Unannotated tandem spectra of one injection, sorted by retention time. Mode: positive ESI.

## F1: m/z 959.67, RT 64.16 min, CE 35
339.08 <1000>, 471.31 <580>, 643.63 <788>, 906.70 <642>, 916.18 <356>

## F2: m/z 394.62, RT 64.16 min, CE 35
154.79 <23>, 156.99 <50>, 165.06 <110>, 166.73 <144>, 196.98 <57>, 212.84 <57>, 221.25 <82>, 243.18 <116>, 264.06 <175>, 282.19 <89>, 293.40 <84>, 317.19 <68>, 321.98 <49>, 323.69 <141>, 337.26 <34>, 341.44 <31>, 351.24 <49>, 353.10 <33>, 377.06 <1000>, 382.27 <66>

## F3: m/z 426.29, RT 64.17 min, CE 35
131.22 <99>, 200.36 <66>, 220.95 <103>, 239.31 <189>, 245.32 <246>, 246.87 <67>, 261.52 <72>, 269.40 <55>, 270.39 <81>, 277.27 <435>, 287.32 <103>, 294.15 <100>, 296.39 <131>, 303.06 <67>, 313.32 <50>, 315.32 <172>, 318.14 <107>, 320.90 <147>, 323.25 <62>, 341.25 <181>, 349.07 <326>, 363.55 <137>, 367.40 <78>, 380.74 <159>, 382.24 <87>, 384.95 <44>, 386.04 <254>, 389.97 <370>, 391.08 <113>, 394.96 <139>, 401.90 <67>, 403.18 <399>, 407.85 <1000>, 408.63 <688>, 410.57 <129>, 421.44 <45>

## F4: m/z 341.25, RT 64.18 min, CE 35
121.14 <24>, 174.96 <23>, 191.21 <31>, 217.11 <25>, 247.31 <124>, 265.33 <21>, 267.06 <37>, 281.09 <47>, 300.80 <30>, 313.34 <28>, 323.33 <1000>

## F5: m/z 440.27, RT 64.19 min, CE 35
191.14 <340>, 241.51 <536>, 246.66 <146>, 259.02 <141>, 261.25 <179>, 271.54 <135>, 308.97 <178>, 366.39 <601>, 379.39 <73>, 389.47 <191>, 391.00 <211>, 398.81 <258>, 421.92 <1000>

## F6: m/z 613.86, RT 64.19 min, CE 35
292.31 <228>, 355.47 <158>, 525.27 <243>, 556.19 <477>, 567.47 <1000>, 568.29 <141>, 595.10 <366>, 604.19 <342>

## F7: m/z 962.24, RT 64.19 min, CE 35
776.54 <1000>

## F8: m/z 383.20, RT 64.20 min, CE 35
120.64 <63>, 134.93 <67>, 169.14 <65>, 193.02 <71>, 195.14 <116>, 205.99 <53>, 209.24 <118>, 225.12 <83>, 229.00 <103>, 237.22 <113>, 237.99 <182>, 239.43 <59>, 248.14 <57>, 252.02 <79>, 253.15 <96>, 255.26 <116>, 267.02 <113>, 271.21 <133>, 283.07 <167>, 295.01 <121>, 305.04 <143>, 309.10 <299>, 319.03 <163>, 322.28 <66>, 323.25 <221>, 324.22 <72>, 336.83 <72>, 339.76 <241>, 341.73 <716>, 342.51 <304>, 346.09 <86>, 347.20 <523>, 359.83 <87>, 365.23 <1000>, 366.17 <176>, 382.88 <238>

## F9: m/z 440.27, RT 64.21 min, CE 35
144.83 <155>, 155.32 <173>, 166.07 <78>, 185.13 <164>, 200.21 <201>, 238.01 <184>, 279.31 <225>, 280.02 <70>, 283.08 <230>, 285.35 <75>, 287.33 <106>, 294.97 <131>, 310.26 <188>, 323.67 <197>, 331.32 <54>, 333.52 <241>, 334.33 <73>, 356.27 <160>, 368.64 <238>, 369.55 <112>, 373.32 <69>, 392.12 <136>, 394.63 <225>, 396.04 <115>, 402.29 <122>, 403.04 <358>, 404.42 <290>, 405.16 <283>, 409.24 <149>, 411.89 <49>, 421.65 <656>, 422.47 <1000>, 425.34 <138>, 439.96 <73>, 440.62 <112>

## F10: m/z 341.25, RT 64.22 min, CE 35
122.98 <62>, 192.99 <47>, 199.30 <61>, 231.06 <26>, 284.95 <28>, 298.91 <39>, 323.38 <1000>

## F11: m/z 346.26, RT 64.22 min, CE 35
99.08 <82>, 122.97 <120>, 126.98 <191>, 133.96 <187>, 159.29 <168>, 167.29 <263>, 184.18 <619>, 192.98 <319>, 194.89 <125>, 208.77 <136>, 222.98 <156>, 235.19 <222>, 255.19 <91>, 257.17 <74>, 275.14 <163>, 282.85 <318>, 286.25 <296>, 293.15 <108>, 297.02 <345>, 302.47 <414>, 310.32 <458>, 311.38 <351>, 315.05 <452>, 323.83 <488>, 328.26 <1000>, 328.86 <831>

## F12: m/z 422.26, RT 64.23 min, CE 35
191.30 <137>, 195.15 <151>, 212.98 <82>, 237.40 <174>, 239.20 <111>, 249.07 <150>, 269.35 <91>, 276.69 <53>, 278.22 <49>, 279.10 <163>, 283.29 <48>, 285.28 <100>, 293.14 <216>, 297.04 <52>, 300.18 <100>, 301.35 <100>, 307.32 <80>, 325.16 <203>, 330.49 <80>, 333.09 <346>, 336.85 <213>, 349.37 <229>, 350.98 <240>, 355.41 <134>, 359.06 <55>, 363.23 <50>, 373.38 <267>, 376.16 <69>, 386.14 <132>, 387.03 <306>, 391.10 <195>, 401.59 <120>, 403.42 <99>, 404.29 <824>, 404.99 <1000>, 413.72 <342>

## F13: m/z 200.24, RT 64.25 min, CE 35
68.70 <22>, 70.98 <799>, 84.84 <644>, 101.84 <71>, 139.98 <34>, 141.05 <60>, 157.72 <79>, 158.99 <1000>, 164.02 <36>, 171.91 <27>, 182.39 <154>, 183.08 <46>, 200.21 <147>

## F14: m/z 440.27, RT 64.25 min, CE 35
175.12 <160>, 202.92 <317>, 211.23 <48>, 213.24 <124>, 225.02 <284>, 238.38 <92>, 251.48 <337>, 268.08 <122>, 271.89 <145>, 277.05 <250>, 283.50 <214>, 292.23 <243>, 294.87 <122>, 308.48 <144>, 333.24 <361>, 337.07 <256>, 341.07 <294>, 346.48 <95>, 353.29 <436>, 366.89 <155>, 380.34 <743>, 381.08 <100>, 391.15 <191>, 394.31 <155>, 395.86 <129>, 398.96 <77>, 405.18 <624>, 409.77 <102>, 414.78 <242>, 421.39 <434>, 422.26 <1000>, 423.34 <200>, 425.15 <214>, 431.14 <70>, 438.18 <242>

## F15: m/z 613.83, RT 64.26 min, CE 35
244.34 <270>, 264.81 <77>, 401.33 <168>, 438.31 <397>, 439.21 <269>, 447.16 <134>, 496.70 <159>, 513.29 <169>, 553.19 <486>, 560.38 <104>, 570.16 <141>, 577.03 <267>, 578.27 <1000>, 593.61 <123>, 595.11 <152>, 596.19 <365>, 602.24 <705>, 603.00 <382>, 613.79 <140>

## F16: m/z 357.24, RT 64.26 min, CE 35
165.07 <31>, 247.17 <73>, 260.88 <46>, 265.18 <61>, 310.07 <104>, 313.17 <25>, 314.90 <36>, 317.13 <35>, 323.43 <103>, 324.23 <22>, 328.20 <51>, 341.26 <1000>, 342.09 <156>

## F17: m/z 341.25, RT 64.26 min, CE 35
178.29 <22>, 210.88 <25>, 247.34 <78>, 295.12 <25>, 300.03 <21>, 305.36 <25>, 323.23 <1000>

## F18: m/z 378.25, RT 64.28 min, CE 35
134.97 <52>, 136.93 <262>, 140.97 <74>, 153.11 <30>, 155.02 <125>, 156.83 <128>, 165.21 <77>, 169.05 <83>, 179.34 <51>, 183.29 <133>, 203.32 <108>, 206.98 <84>, 211.21 <95>, 221.13 <52>, 223.20 <102>, 225.39 <91>, 237.02 <52>, 275.95 <65>, 289.06 <134>, 317.31 <89>, 319.06 <36>, 321.37 <67>, 328.78 <37>, 341.84 <129>, 342.86 <542>, 347.26 <55>, 360.30 <233>, 360.91 <1000>, 361.51 <53>, 375.64 <78>

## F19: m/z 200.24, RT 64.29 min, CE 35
70.96 <307>, 84.98 <428>, 118.92 <61>, 158.99 <1000>, 164.09 <133>

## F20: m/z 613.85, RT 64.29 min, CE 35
210.99 <353>, 335.21 <182>, 380.97 <182>, 421.57 <292>, 517.25 <115>, 520.89 <522>, 535.41 <510>, 554.65 <326>, 556.90 <509>, 577.24 <522>, 578.54 <656>, 597.61 <1000>

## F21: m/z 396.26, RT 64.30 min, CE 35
176.90 <84>, 214.98 <168>, 281.39 <36>, 299.92 <172>, 333.90 <49>, 334.66 <132>, 338.39 <227>, 353.49 <149>, 360.13 <127>, 362.36 <37>, 378.17 <1000>, 379.36 <96>

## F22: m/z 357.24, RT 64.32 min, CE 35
263.16 <34>, 297.33 <36>, 315.28 <30>, 316.04 <29>, 321.24 <98>, 336.45 <22>, 339.34 <1000>

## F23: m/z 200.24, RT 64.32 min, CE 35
69.11 <172>, 70.89 <607>, 81.01 <88>, 85.09 <272>, 128.07 <75>, 129.91 <27>, 153.89 <32>, 158.95 <1000>, 164.22 <58>, 181.99 <135>, 183.18 <56>

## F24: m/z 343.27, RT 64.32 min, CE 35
154.96 <29>, 167.19 <22>, 239.27 <26>, 307.11 <38>, 311.12 <21>, 325.24 <1000>, 326.09 <37>

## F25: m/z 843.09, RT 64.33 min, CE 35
353.15 <279>, 492.58 <259>, 659.16 <251>, 723.06 <442>, 737.27 <1000>, 825.22 <355>

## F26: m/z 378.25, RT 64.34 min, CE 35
113.06 <92>, 123.12 <55>, 126.92 <204>, 140.95 <88>, 144.82 <97>, 147.16 <79>, 163.08 <108>, 170.99 <46>, 175.18 <46>, 182.91 <77>, 193.95 <41>, 197.50 <43>, 204.18 <84>, 206.10 <96>, 207.07 <58>, 208.30 <76>, 209.97 <50>, 213.32 <50>, 215.07 <92>, 216.94 <181>, 220.76 <91>, 229.03 <46>, 246.36 <88>, 264.46 <245>, 286.56 <120>, 288.79 <97>, 290.18 <45>, 295.21 <56>, 318.25 <127>, 324.83 <65>, 329.04 <176>, 336.98 <302>, 342.18 <385>, 343.07 <267>, 360.51 <1000>, 361.23 <702>

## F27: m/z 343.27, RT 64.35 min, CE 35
296.88 <26>, 307.35 <30>, 325.22 <1000>

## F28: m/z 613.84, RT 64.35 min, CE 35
189.36 <790>, 365.01 <952>, 368.20 <489>, 405.70 <763>, 470.81 <902>, 504.11 <562>, 559.54 <306>, 567.11 <652>, 613.82 <1000>

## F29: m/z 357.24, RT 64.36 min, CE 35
163.20 <20>, 315.87 <33>, 321.28 <114>, 339.30 <1000>

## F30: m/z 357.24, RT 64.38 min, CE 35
209.27 <29>, 227.18 <22>, 231.15 <26>, 263.37 <27>, 315.87 <32>, 317.16 <34>, 320.94 <49>, 321.56 <121>, 339.26 <1000>

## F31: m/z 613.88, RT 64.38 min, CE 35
353.34 <601>, 449.08 <842>, 505.68 <972>, 509.27 <1000>, 513.59 <594>, 532.52 <820>, 572.24 <326>, 577.02 <594>

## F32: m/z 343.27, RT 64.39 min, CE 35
134.45 <51>, 175.25 <21>, 184.92 <75>, 191.03 <25>, 251.42 <23>, 271.13 <36>, 307.16 <78>, 308.30 <56>, 325.32 <1000>, 326.36 <44>

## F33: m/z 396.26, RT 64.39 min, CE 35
132.98 <145>, 134.88 <93>, 155.84 <96>, 163.92 <65>, 236.19 <214>, 255.23 <102>, 296.17 <59>, 309.38 <171>, 322.05 <103>, 339.68 <190>, 343.26 <72>, 355.59 <154>, 373.67 <326>, 378.12 <1000>, 379.32 <263>, 387.47 <270>

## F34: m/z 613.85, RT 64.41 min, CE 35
396.15 <348>, 415.14 <260>, 590.49 <440>, 594.41 <1000>, 595.19 <108>

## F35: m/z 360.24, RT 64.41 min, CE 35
126.96 <58>, 156.93 <47>, 163.05 <29>, 179.14 <129>, 189.13 <45>, 190.93 <28>, 197.45 <54>, 201.36 <100>, 203.21 <149>, 205.06 <65>, 205.92 <112>, 207.30 <45>, 219.15 <146>, 237.35 <365>, 244.26 <78>, 247.14 <140>, 248.09 <32>, 249.18 <229>, 251.26 <98>, 252.22 <46>, 265.35 <238>, 266.34 <39>, 269.09 <32>, 271.32 <259>, 278.40 <47>, 289.29 <339>, 293.14 <152>, 300.09 <66>, 301.48 <39>, 311.03 <211>, 324.55 <1000>, 325.24 <212>, 332.15 <50>, 342.15 <489>, 342.85 <200>, 348.07 <164>

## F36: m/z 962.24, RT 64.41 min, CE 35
715.42 <806>, 935.70 <1000>, 943.38 <128>

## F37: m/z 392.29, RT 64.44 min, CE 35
116.93 <103>, 121.16 <81>, 137.06 <94>, 142.90 <159>, 144.88 <148>, 149.04 <1000>, 150.02 <347>, 155.12 <280>, 165.08 <91>, 167.03 <110>, 167.74 <361>, 183.13 <123>, 185.06 <78>, 189.20 <166>, 202.55 <74>, 216.10 <198>, 217.14 <90>, 223.14 <76>, 261.79 <193>, 273.18 <62>, 279.07 <661>, 280.01 <804>, 289.50 <74>, 318.28 <108>, 325.01 <105>, 328.99 <109>, 334.10 <162>, 342.90 <290>, 348.30 <191>, 350.11 <104>, 356.40 <252>, 357.26 <282>, 360.92 <113>, 369.08 <171>, 374.35 <540>, 375.19 <544>

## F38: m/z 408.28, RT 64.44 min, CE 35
175.15 <37>, 183.02 <29>, 186.83 <38>, 193.63 <37>, 221.12 <46>, 232.45 <46>, 245.31 <52>, 274.43 <25>, 281.18 <54>, 285.94 <34>, 287.01 <50>, 299.05 <26>, 315.53 <104>, 323.39 <38>, 330.27 <117>, 332.42 <49>, 335.37 <24>, 337.59 <32>, 341.32 <133>, 346.37 <28>, 355.21 <50>, 359.24 <50>, 365.52 <21>, 366.94 <50>, 370.43 <23>, 372.57 <33>, 373.25 <55>, 390.19 <620>, 391.20 <1000>, 399.28 <106>

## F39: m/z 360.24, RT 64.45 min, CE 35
127.15 <114>, 151.29 <71>, 155.10 <129>, 163.45 <40>, 169.14 <60>, 170.98 <63>, 173.39 <29>, 181.34 <95>, 190.95 <116>, 192.82 <53>, 195.18 <98>, 197.18 <107>, 209.31 <63>, 211.34 <61>, 213.47 <154>, 225.41 <50>, 237.17 <187>, 246.90 <33>, 251.41 <344>, 260.18 <40>, 271.22 <103>, 281.05 <36>, 289.09 <213>, 292.99 <207>, 296.18 <60>, 297.18 <227>, 307.29 <112>, 311.10 <541>, 315.24 <191>, 317.29 <126>, 322.40 <57>, 325.01 <1000>, 329.13 <168>, 341.65 <340>, 342.59 <956>, 343.22 <617>

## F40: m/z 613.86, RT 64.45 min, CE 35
244.48 <333>, 351.22 <482>, 383.08 <553>, 399.62 <286>, 413.63 <999>, 491.90 <387>, 513.61 <545>, 548.80 <226>, 578.08 <1000>, 595.48 <326>, 596.35 <550>

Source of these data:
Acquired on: LTQ-FT (Thermo Fisher Scientific)
Sample: a blank or control run
Data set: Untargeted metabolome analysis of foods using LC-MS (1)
